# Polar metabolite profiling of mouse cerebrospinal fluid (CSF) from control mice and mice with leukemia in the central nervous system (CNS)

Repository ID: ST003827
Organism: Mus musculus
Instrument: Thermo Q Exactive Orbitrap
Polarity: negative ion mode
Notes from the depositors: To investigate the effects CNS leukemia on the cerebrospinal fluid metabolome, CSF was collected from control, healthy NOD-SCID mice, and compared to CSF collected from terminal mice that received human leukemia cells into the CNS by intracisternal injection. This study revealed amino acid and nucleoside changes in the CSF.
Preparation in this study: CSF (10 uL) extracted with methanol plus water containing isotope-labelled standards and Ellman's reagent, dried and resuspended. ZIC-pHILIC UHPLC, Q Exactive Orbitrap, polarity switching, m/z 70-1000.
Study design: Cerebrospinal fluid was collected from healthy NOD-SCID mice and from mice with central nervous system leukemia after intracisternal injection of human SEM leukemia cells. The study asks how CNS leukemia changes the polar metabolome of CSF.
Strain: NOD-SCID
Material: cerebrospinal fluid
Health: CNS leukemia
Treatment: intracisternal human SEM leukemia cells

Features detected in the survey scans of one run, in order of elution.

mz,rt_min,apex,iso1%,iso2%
214.987,5.15,3.8e6,-,-
174.002,5.15,3.5e6,-,-
112.987,5.15,2.9e6,-,-
91.040,5.15,2.6e6,-,-
128.035,5.15,2.2e6,-,-
278.999,5.15,2.2e6,-,-
348.012,5.15,2.0e6,-,-
205.974,5.15,1.8e6,-,-
310.987,5.15,1.4e6,-,-
303.984,5.17,5.9e5,-,-
258.090,5.18,4.2e6,-,-
82.996,5.18,3.1e6,-,-
230.995,5.18,2.7e6,-,-
305.979,5.18,2.1e6,-,-
156.996,5.20,2.4e6,-,-
234.970,5.20,2.4e6,-,-
78.906,5.23,2.2e6,-,-
396.934,5.23,2.0e6,-,-
307.000,5.25,2.2e6,-,-
138.989,5.26,4.4e6,-,-
177.979,5.26,3.0e6,-,-
395.995,5.28,4.5e6,-,-
154.993,5.28,3.5e6,-,-
258.004,5.31,4.0e6,-,-
309.993,5.31,2.3e6,-,-
154.003,5.34,3.8e6,-,-
394.909,5.34,2.5e6,-,-
201.002,5.36,3.5e6,-,-
156.996,5.36,2.0e6,-,-
302.015,5.36,2.0e6,-,-
322.989,5.36,1.7e6,-,-
129.019,5.39,5.3e6,-,-
261.974,5.39,4.5e6,-,-
345.002,5.39,3.4e6,-,-
229.993,5.39,2.6e6,-,-
226.009,5.39,2.4e6,-,-
303.007,5.39,1.8e6,-,-
395.170,5.42,5.1e6,-,-
139.985,5.42,3.3e6,-,-
256.974,5.42,3.1e6,-,-
156.001,5.42,3.0e6,-,-
261.600,5.43,1.5e6,-,-
275.013,5.43,7.9e5,-,-
257.870,5.44,5.7e6,-,-
395.008,5.44,5.2e6,-,-
205.974,5.44,2.3e6,-,-
306.842,5.44,1.2e6,-,-
258.090,5.47,4.2e6,-,-
310.977,5.47,2.7e6,-,-
394.878,5.47,2.2e6,-,-
309.993,5.47,2.2e6,-,-
154.996,5.49,5.1e6,-,-
232.993,5.49,4.6e6,-,-
88.105,5.49,3.5e6,-,-
198.002,5.49,3.3e6,-,-
91.700,5.49,2.3e6,-,-
156.996,5.49,1.9e6,-,-
303.984,5.49,1.5e6,-,-
399.961,5.49,1.4e6,-,-
270.998,5.52,4.9e6,-,-
232.986,5.52,3.3e6,-,-
257.935,5.52,2.2e6,-,-
394.916,5.55,4.2e6,-,-
322.989,5.55,2.6e6,-,-
234.970,5.55,1.6e6,-,-
395.171,5.57,5.7e6,-,-
795.940,5.57,5.6e6,-,-
395.008,5.57,5.2e6,-,-
111.994,5.57,3.5e6,-,-
307.128,5.57,1.6e6,-,-
261.973,5.60,5.5e6,-,-
177.979,5.60,4.6e6,-,-
225.997,5.60,3.8e6,-,-
214.987,5.60,3.0e6,-,-
395.055,5.60,2.1e6,-,-
87.995,5.63,5.7e6,-,-
88.107,5.63,3.3e6,-,-
348.012,5.63,2.7e6,-,-
88.108,5.63,2.3e6,-,-
134.007,5.63,2.3e6,-,-
88.218,5.63,1.6e6,-,-
275.973,5.65,5.8e6,-,-
791.000,5.65,5.6e6,-,-
262.989,5.65,5.4e6,-,-
257.870,5.65,5.0e6,-,-
164.989,5.65,3.5e6,-,-
214.995,5.65,2.8e6,-,-
123.986,5.65,2.7e6,-,-
261.989,5.67,6.7e5,-,-
228.979,5.68,4.8e6,-,-
394.916,5.68,3.4e6,-,-
278.999,5.68,2.6e6,-,-
258.004,5.68,2.6e6,-,-
309.993,5.68,2.2e6,-,-
259.963,5.70,5.3e5,-,-
307.004,5.71,3.2e6,-,-
201.002,5.71,3.0e6,-,-
262.983,5.73,1.9e6,-,-
689.027,5.73,1.8e6,-,-
261.974,5.73,4.1e6,-,-
103.040,5.73,3.9e6,-,-
174.002,5.73,2.9e6,-,-
212.984,5.73,2.9e6,-,-
561.991,5.73,2.3e6,-,-
229.016,5.76,3.9e6,-,-
198.015,5.76,3.3e6,-,-
205.974,5.76,2.9e6,-,-
319.004,5.76,2.6e6,-,-
305.978,5.76,2.4e6,-,-
322.989,5.76,1.6e6,-,-
258.999,5.76,1.4e6,-,-
294.055,5.76,1.3e6,-,-
306.967,5.79,2.5e6,-,-
194.011,5.79,2.4e6,-,-
270.026,5.79,1.8e6,-,-
395.171,5.81,4.4e6,-,-
395.016,5.81,3.0e6,-,-
154.996,5.81,2.7e6,-,-
257.959,5.81,2.4e6,-,-
588.039,5.81,1.2e6,-,-
145.014,5.84,3.2e6,-,-
130.051,5.84,1.7e6,-,-
259.046,5.84,9.1e5,-,-
395.183,5.86,1.6e6,-,-
395.995,5.86,2.8e6,-,-
335.017,5.86,1.6e6,-,-
94.981,5.89,5.3e6,-,-
394.916,5.89,2.2e6,-,-
256.974,5.89,8.5e5,-,-
302.015,5.89,6.9e5,-,-
247.063,5.92,4.8e6,-,-
80.965,5.92,3.8e6,-,-
395.942,5.92,1.9e6,-,-
270.043,5.92,1.7e6,-,-
243.032,5.92,5.8e5,-,-
137.105,5.94,5.5e6,-,-
241.036,5.94,2.3e6,-,-
395.016,5.94,1.6e6,-,-
246.067,5.94,1.5e6,-,-
89.047,5.94,1.2e6,-,-
270.062,5.94,1.2e6,-,-
96.970,5.94,1.2e6,-,-
89.002,5.94,1.1e6,-,-
228.007,5.94,9.5e5,-,-
275.004,5.94,7.6e5,-,-
91.700,5.94,6.2e5,-,-
395.054,5.97,1.3e6,-,-
146.046,5.97,8.3e5,-,-
323.981,5.97,8.1e5,-,-
153.992,6.00,2.4e6,-,-
395.023,6.00,1.4e6,-,-
795.939,6.00,9.0e5,-,-
302.014,6.00,6.7e5,-,-
625.952,6.02,2.8e6,-,-
197.977,6.02,1.4e6,-,-
165.041,6.02,1.0e6,-,-
306.967,6.04,1.6e6,-,-
395.941,6.05,2.1e6,-,-
261.062,6.05,1.6e6,-,-
396.934,6.05,1.4e6,-,-
181.992,6.05,1.1e6,-,-
124.040,6.05,8.8e5,-,-
145.014,6.08,5.8e6,-,-
245.030,6.08,3.1e6,-,-
416.947,6.08,2.8e6,-,-
217.020,6.08,2.1e6,-,-
122.025,6.08,8.8e5,-,-
73.029,6.08,7.6e5,-,-
394.886,6.08,5.5e5,-,-
99.009,6.13,2.1e6,-,-
316.040,6.13,2.0e6,-,-
278.999,6.13,7.5e5,-,-
333.018,6.13,6.8e5,-,-
155.035,6.13,5.9e5,-,-
229.978,6.13,4.8e5,-,-
626.954,6.15,7.1e5,-,-
245.015,6.16,3.6e6,-,-
760.968,6.16,3.0e6,-,-
289.037,6.16,2.2e6,-,-
394.908,6.16,1.3e6,-,-
365.000,6.16,1.0e6,-,-
160.062,6.16,9.6e5,-,-
85.030,6.16,8.5e5,-,-
399.960,6.16,6.0e5,-,-
126.986,6.16,5.8e5,-,-
271.035,6.16,5.4e5,-,-
301.057,6.16,4.8e5,-,-
277.009,6.17,1.5e6,-,-
276.017,6.18,4.7e6,-,-
113.024,6.18,1.3e6,-,-
394.878,6.18,1.0e6,-,-
148.044,6.18,1.0e6,-,-
261.974,6.18,6.5e5,-,-
109.041,6.18,6.4e5,-,-
395.060,6.18,5.4e5,-,-
89.021,6.21,1.7e6,-,-
171.030,6.21,8.4e5,-,-
152.985,6.21,6.4e5,-,-
594.979,6.21,5.9e5,-,-
269.032,6.21,5.8e5,-,-
84.331,6.21,5.3e5,-,-
394.824,6.21,4.7e5,-,-
812.923,6.23,3.9e6,-,-
246.023,6.23,1.9e6,-,-
286.919,6.23,1.8e6,-,-
229.977,6.23,8.3e5,-,-
275.058,6.23,7.4e5,-,-
131.035,6.23,6.7e5,-,-
88.106,6.23,6.7e5,-,-
274.980,6.23,5.1e5,-,-
426.938,6.25,2.0e6,-,-
136.040,6.26,1.3e6,-,-
89.002,6.26,1.3e6,-,-
586.993,6.26,8.8e5,-,-
288.041,6.26,6.6e5,-,-
231.051,6.26,6.3e5,-,-
148.033,6.26,5.7e5,-,-
245.039,6.29,1.6e6,-,-
127.004,6.29,1.3e6,-,-
148.044,6.29,1.1e6,-,-
203.083,6.29,8.7e5,-,-
295.885,6.29,7.6e5,-,-
137.036,6.29,6.1e5,-,-
321.064,6.31,1.4e6,-,-
333.018,6.31,4.8e5,-,-
89.021,6.31,2.8e6,-,-
154.058,6.31,2.1e6,-,-
235.046,6.31,1.5e6,-,-
761.970,6.31,8.3e5,-,-
303.053,6.31,8.2e5,-,-
586.011,6.31,5.0e5,-,-
84.332,6.31,4.7e5,-,-
394.909,6.33,6.7e5,-,-
172.025,6.34,2.0e6,-,-
814.920,6.34,7.6e5,-,-
509.015,6.34,6.0e5,-,-
88.107,6.34,4.9e5,-,-
288.054,6.34,4.8e5,-,-
89.047,6.37,1.5e6,-,-
201.088,6.37,1.1e6,-,-
243.051,6.37,7.6e5,-,-
165.067,6.37,5.5e5,-,-
566.978,6.39,1.1e6,-,-
159.030,6.39,4.1e6,-,-
171.005,6.39,2.9e6,-,-
100.040,6.39,2.8e6,-,-
141.019,6.39,2.0e6,-,-
726.996,6.39,6.8e5,-,-
122.025,6.39,6.4e5,-,-
551.042,6.39,6.4e5,-,-
82.030,6.39,4.8e5,-,-
263.058,6.39,4.8e5,-,-
114.024,6.42,8.6e5,-,-
156.996,6.42,5.5e5,-,-
329.069,6.42,5.0e5,-,-
525.010,6.45,5.7e5,-,-
243.099,6.45,5.3e5,-,-
395.023,6.45,5.1e5,-,-
187.049,6.47,2.4e6,-,-
689.027,6.47,6.9e5,-,-
213.041,6.47,5.6e5,-,-
492.983,6.47,5.6e5,-,-
89.033,6.47,5.4e5,-,-
243.032,6.50,3.5e6,-,-
582.019,6.50,1.9e6,-,-
189.046,6.50,1.7e6,-,-
585.012,6.50,1.1e6,-,-
395.995,6.50,7.4e5,-,-
157.062,6.50,7.1e5,-,-
106.023,6.50,7.0e5,-,-
184.025,6.50,5.2e5,-,-
127.015,6.50,5.0e5,-,-
217.053,6.53,1.8e6,-,-
288.918,6.53,8.3e5,-,-
345.064,6.53,5.6e5,-,-
91.029,6.55,3.6e6,-,-
161.009,6.55,3.4e6,-,-
337.042,6.55,1.5e6,-,-
242.036,6.55,1.0e6,-,-
395.008,6.55,8.8e5,-,-
214.053,6.55,8.7e5,-,-
198.041,6.55,8.7e5,-,-
139.051,6.55,7.7e5,-,-
219.068,6.55,6.8e5,-,-
127.999,6.55,6.5e5,-,-
189.041,6.55,6.1e5,-,-
211.025,6.55,5.1e5,-,-
178.072,6.55,4.8e5,-,-
181.072,6.55,4.8e5,-,-
403.069,6.57,6.2e5,-,-
89.021,6.58,3.3e6,-,-
115.021,6.58,2.7e6,-,-
221.012,6.58,2.2e6,-,-
359.080,6.58,1.8e6,-,-
584.019,6.58,1.7e6,-,-
187.033,6.58,1.4e6,-,-
391.071,6.58,1.3e6,-,-
245.047,6.58,1.1e6,-,-
224.086,6.58,8.0e5,-,-
203.037,6.58,6.7e5,-,-
297.883,6.58,6.1e5,-,-
98.025,6.60,1.2e6,-,-
287.058,6.60,1.1e6,-,-
201.058,6.60,8.5e5,-,-
118.999,6.60,6.0e5,-,-
163.061,6.63,3.9e6,-,-
394.756,6.63,8.5e5,-,-
166.055,6.63,6.4e5,-,-
275.058,6.65,9.5e5,-,-
99.009,6.66,1.2e6,-,-
335.079,6.66,5.9e5,-,-
329.069,6.66,5.6e5,-,-
82.030,6.66,5.4e5,-,-
72.993,6.66,4.8e5,-,-
154.015,6.68,4.6e6,-,-
260.046,6.68,3.9e6,-,-
89.027,6.68,3.7e6,-,-
179.056,6.68,1.4e6,-,-
253.093,6.68,8.5e5,-,-
172.025,6.71,2.6e6,-,-
277.074,6.71,1.3e6,5,-
319.085,6.71,6.9e5,-,-
111.009,6.74,2.4e6,-,-
89.021,6.74,1.8e6,-,-
262.046,6.74,1.4e6,-,-
89.047,6.74,1.1e6,-,-
89.027,6.76,4.8e6,-,-
168.013,6.76,4.8e5,-,-
244.066,6.76,4.7e5,-,-
187.049,6.79,9.5e5,-,-
141.019,6.79,8.5e5,-,-
229.977,6.79,8.1e5,-,-
153.031,6.79,7.7e5,-,-
146.018,6.79,6.4e5,-,-
276.078,6.79,5.0e5,-,-
111.009,6.84,4.0e6,-,-
243.062,6.84,3.6e6,-,-
148.994,6.84,9.5e5,-,-
89.047,6.84,5.4e5,-,-
123.902,6.84,5.0e5,-,-
161.046,6.84,4.8e5,-,-
458.902,6.86,1.3e6,-,-
221.067,6.87,7.8e5,-,-
233.047,6.92,8.6e5,-,-
196.979,6.92,6.3e5,-,-
173.000,6.92,5.2e5,-,-
155.010,7.00,2.5e6,-,-
160.025,7.03,5.6e5,-,-
568.983,7.05,1.2e6,25,-
365.037,7.06,3.2e6,-,-
451.074,7.06,8.8e5,-,-
306.064,7.06,7.5e5,-,-
271.027,7.06,6.4e5,-,-
435.079,7.06,5.7e5,-,-
134.046,7.06,5.6e5,-,-
237.125,7.06,5.3e5,-,-
382.965,7.06,4.8e5,-,-
122.086,7.11,3.4e6,-,-
317.033,7.13,5.5e5,-,-
351.074,7.13,4.7e6,17,-
287.041,7.13,3.1e6,-,-
201.026,7.13,2.7e6,-,-
430.018,7.13,2.0e6,25,10
279.053,7.13,1.6e6,15,-
173.001,7.13,1.3e6,-,-
350.078,7.13,1.3e6,-,-
173.017,7.13,9.7e5,-,-
280.104,7.13,9.0e5,-,-
411.043,7.13,8.2e5,-,-
288.054,7.13,8.2e5,-,-
460.901,7.13,7.7e5,-,-
353.036,7.13,5.6e5,-,-
397.026,7.13,5.2e5,-,-
217.083,7.13,5.2e5,-,-
421.063,7.13,4.9e5,-,-
307.048,7.15,6.0e6,12,-
306.053,7.15,1.5e6,-,-
355.052,7.15,1.1e6,-,-
334.059,7.15,8.8e5,-,-
403.089,7.15,6.5e5,10,-
215.020,7.16,4.9e6,-,-
290.069,7.16,1.3e6,-,-
178.072,7.16,6.1e5,-,-
191.039,7.16,5.7e5,-,-
206.067,7.16,5.6e5,-,-
392.101,7.16,5.3e5,-,-
266.999,7.16,4.7e5,-,-
369.014,7.18,2.1e6,-,-
327.057,7.19,5.3e6,11,-
345.028,7.19,2.5e6,-,-
359.043,7.19,6.8e5,-,-
473.075,7.19,6.3e5,-,-
391.089,7.19,6.1e5,-,-
217.003,7.19,5.8e5,-,-
537.009,7.19,5.5e5,-,-
333.063,7.19,5.0e5,-,-
465.070,7.21,2.2e6,18,-
433.080,7.21,1.5e6,-,-
386.973,7.21,7.7e5,-,-
464.073,7.21,5.7e5,-,-
